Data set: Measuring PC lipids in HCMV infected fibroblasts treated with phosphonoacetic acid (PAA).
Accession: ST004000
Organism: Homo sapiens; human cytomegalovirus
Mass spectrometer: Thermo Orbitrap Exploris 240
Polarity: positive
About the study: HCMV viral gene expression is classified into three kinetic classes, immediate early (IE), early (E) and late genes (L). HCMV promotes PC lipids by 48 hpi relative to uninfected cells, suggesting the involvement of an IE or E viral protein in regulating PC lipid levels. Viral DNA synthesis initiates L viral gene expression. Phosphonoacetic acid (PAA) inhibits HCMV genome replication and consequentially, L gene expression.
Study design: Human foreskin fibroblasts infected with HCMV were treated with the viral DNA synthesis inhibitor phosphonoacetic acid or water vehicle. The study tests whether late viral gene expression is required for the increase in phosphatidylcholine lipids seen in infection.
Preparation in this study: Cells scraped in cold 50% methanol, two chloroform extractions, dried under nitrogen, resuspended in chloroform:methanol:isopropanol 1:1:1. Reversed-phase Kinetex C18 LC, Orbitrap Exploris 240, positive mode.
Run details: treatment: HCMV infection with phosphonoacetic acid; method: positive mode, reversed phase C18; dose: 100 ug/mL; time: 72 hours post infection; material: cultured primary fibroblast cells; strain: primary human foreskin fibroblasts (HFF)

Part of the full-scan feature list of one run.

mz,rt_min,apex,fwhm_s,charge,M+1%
545.439,14.15,7.5e4,20,-,-
1075.036,14.17,6.5e5,7,1,77
1032.989,14.17,4.9e5,7,1,80
1061.019,14.17,3.3e5,8,1,98
995.898,14.17,1.7e5,6,-,-
778.590,14.17,9.9e4,75,-,-
800.594,14.17,7.4e4,16,-,-
806.775,14.18,4.5e5,6,-,-
848.822,14.18,2.0e5,8,-,-
811.731,14.18,1.4e5,5,-,-
890.867,14.18,1.1e5,4,1,77
876.853,14.18,8.4e4,5,-,-
863.841,14.18,8.4e4,4,-,-
220.206,14.18,6.5e4,7,-,-
1059.005,14.20,3.0e5,9,1,98
1021.914,14.20,1.3e5,6,1,70
1087.036,14.22,2.9e5,7,1,64
882.806,14.22,2.8e5,6,1,51
1073.021,14.22,2.2e5,8,1,84
536.165,14.22,1.0e5,16,-,-
443.219,14.22,1.0e5,6,-,-
705.421,14.22,7.2e4,17,-,-
1101.052,14.23,3.7e5,8,1,80
485.467,14.23,6.2e4,14,-,-
1127.067,14.25,1.2e5,7,1,79
1099.037,14.25,8.8e4,5,1,82
251.164,14.25,8.7e4,11,-,-
1042.973,14.26,2.9e5,7,1,74
1314.363,14.26,1.4e5,4,2,105
1085.021,14.26,1.2e5,7,1,86
719.436,14.26,7.0e4,14,-,-
832.790,14.28,1.7e5,6,-,-
1113.052,14.28,1.1e5,6,-,-
799.730,14.28,8.9e4,8,-,-
907.260,14.28,7.8e4,8,-,-
482.020,14.28,6.5e4,8,-,-
794.775,14.30,2.3e5,7,1,70
878.869,14.30,1.2e5,4,-,-
837.824,14.30,1.0e5,5,-,-
507.423,14.30,7.9e4,26,-,-
